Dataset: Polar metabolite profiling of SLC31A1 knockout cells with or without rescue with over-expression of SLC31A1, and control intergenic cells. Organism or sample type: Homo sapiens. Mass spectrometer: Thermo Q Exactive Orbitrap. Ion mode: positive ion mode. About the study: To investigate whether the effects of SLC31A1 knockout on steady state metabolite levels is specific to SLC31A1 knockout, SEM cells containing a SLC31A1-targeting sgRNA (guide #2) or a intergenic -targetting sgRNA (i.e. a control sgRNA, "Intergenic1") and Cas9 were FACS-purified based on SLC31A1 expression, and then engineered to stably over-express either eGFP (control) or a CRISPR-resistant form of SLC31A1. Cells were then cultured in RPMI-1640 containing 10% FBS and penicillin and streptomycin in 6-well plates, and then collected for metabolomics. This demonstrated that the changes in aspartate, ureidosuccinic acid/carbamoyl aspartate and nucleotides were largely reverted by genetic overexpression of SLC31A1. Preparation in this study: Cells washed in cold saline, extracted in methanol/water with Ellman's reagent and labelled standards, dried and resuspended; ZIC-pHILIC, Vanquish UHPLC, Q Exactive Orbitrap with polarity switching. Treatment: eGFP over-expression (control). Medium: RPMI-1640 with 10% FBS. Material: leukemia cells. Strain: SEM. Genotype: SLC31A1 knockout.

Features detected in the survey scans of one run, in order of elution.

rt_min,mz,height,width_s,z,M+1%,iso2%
7.38,243.207,2.5e5,183,-,-,-
7.38,71.073,2.3e5,13,-,-,-
7.41,116.082,1.5e6,10,-,-,-
7.41,116.088,7.7e5,10,-,-,-
7.41,172.097,5.7e5,25,-,-,-
7.41,469.400,3.1e5,22,-,-,-
7.44,327.158,8.5e5,25,-,-,-
7.44,121.087,8.3e5,21,-,-,-
7.44,126.091,5.5e5,38,-,-,-
7.44,786.164,4.9e5,29,-,-,-
7.44,221.017,4.1e5,21,-,-,-
7.44,122.048,3.5e5,11,-,-,-
7.44,74.072,2.3e5,11,-,-,-
7.44,91.735,2.2e5,22,-,-,-
7.46,116.079,1.8e6,8,-,-,-
7.46,117.077,1.6e6,17,-,-,-
7.46,129.066,8.2e5,17,-,-,-
7.46,115.934,4.2e5,22,-,-,-
7.49,116.084,1.3e6,17,-,-,-
7.49,160.034,4.8e5,17,-,-,-
7.49,375.224,2.5e5,19,-,-,-
7.52,270.145,2.8e5,46,-,-,-
7.54,195.037,3.2e5,22,-,-,-
7.54,245.186,3.0e5,17,-,-,-
7.54,84.064,2.7e5,78,-,-,-
7.54,392.288,2.3e5,80,-,-,-
7.57,128.071,2.2e6,6,-,-,-
7.57,130.067,1.9e6,6,-,-,-
7.57,189.123,1.4e6,19,-,-,-
7.57,168.149,4.2e5,35,-,-,-
7.60,184.060,1.6e6,21,-,-,-
7.60,95.024,1.6e6,13,-,-,-
7.60,247.092,1.1e6,17,-,-,-
7.60,172.108,2.7e5,10,-,-,-
7.60,131.118,2.0e5,57,-,-,-
7.62,119.049,2.8e6,8,1,11,-
7.62,229.155,1.4e6,21,1,15,-
7.62,196.072,6.3e5,17,-,-,-
7.62,182.088,3.9e5,10,-,-,-
7.62,126.102,3.9e5,25,-,-,-
7.62,137.060,2.9e5,10,-,-,-
7.62,533.983,1.8e5,10,-,-,-
7.62,256.093,1.7e5,18,-,-,-
7.62,91.054,1.7e5,8,-,-,-
7.65,215.175,5.7e5,14,-,-,-
7.65,170.081,4.8e5,22,-,-,-
7.65,182.092,3.8e5,11,-,-,-
7.65,192.117,2.9e5,13,-,-,-
7.65,233.135,2.9e5,11,-,-,-
7.65,194.113,2.7e5,14,-,-,-
7.65,333.169,1.9e5,6,-,-,-
7.65,123.078,1.8e5,8,-,-,-
7.68,127.076,1.7e6,13,-,-,-
7.68,156.074,1.7e6,13,-,-,-
7.68,381.137,1.3e6,25,1,13,-
7.68,118.065,9.7e5,24,-,-,-
7.68,158.081,8.4e5,67,-,-,-
7.68,343.234,5.4e5,14,-,-,-
7.68,121.065,5.2e5,13,-,-,-
7.68,149.023,5.1e5,246,-,-,-
7.68,229.191,4.3e5,17,-,-,-
7.68,189.077,2.9e5,13,-,-,-
7.68,288.203,2.8e5,14,-,-,-
7.68,129.091,2.5e5,13,-,-,-
7.68,378.133,2.3e5,16,-,-,-
7.68,153.102,1.8e5,11,-,-,-
7.70,146.081,1.3e6,18,-,-,-
7.70,169.061,6.5e5,21,-,-,-
7.70,144.096,5.7e5,14,-,-,-
7.70,150.998,5.4e5,19,-,-,-
7.70,110.060,2.9e5,16,-,-,-
7.70,223.108,2.6e5,16,-,-,-
7.70,173.136,2.6e5,53,-,-,-
7.70,124.063,1.9e5,13,-,-,-
7.70,171.089,1.9e5,13,-,-,-
7.73,187.071,1.3e6,25,-,-,-
7.73,354.337,3.2e5,67,-,-,-
7.73,133.061,3.0e5,22,-,-,-
7.73,170.045,2.4e5,32,-,-,-
7.73,432.115,1.8e5,46,-,-,-
7.75,190.084,3.7e5,16,-,-,-
7.75,156.066,2.7e5,29,-,-,-
7.75,254.971,2.4e5,19,-,-,-
7.78,190.071,4.6e5,22,-,-,-
7.78,212.164,3.5e5,72,-,-,-
7.78,391.128,2.9e5,37,-,-,-
7.78,115.050,2.6e5,22,-,-,-
7.78,235.129,2.2e5,30,-,-,-
7.78,162.167,1.9e5,16,-,-,-
7.78,758.569,1.9e5,46,-,-,-
7.81,161.092,9.6e5,21,-,-,-
7.81,168.138,6.9e5,73,-,-,-
7.81,228.098,4.1e5,27,-,-,-
7.81,162.103,3.7e5,16,-,-,-
7.81,156.076,2.0e5,21,-,-,-
7.81,201.050,2.0e5,27,-,-,-
7.83,202.071,8.7e5,29,-,-,-
7.83,162.106,7.6e5,14,-,-,-
7.83,138.055,1.9e5,27,-,-,-
7.86,172.133,2.3e6,87,-,-,-
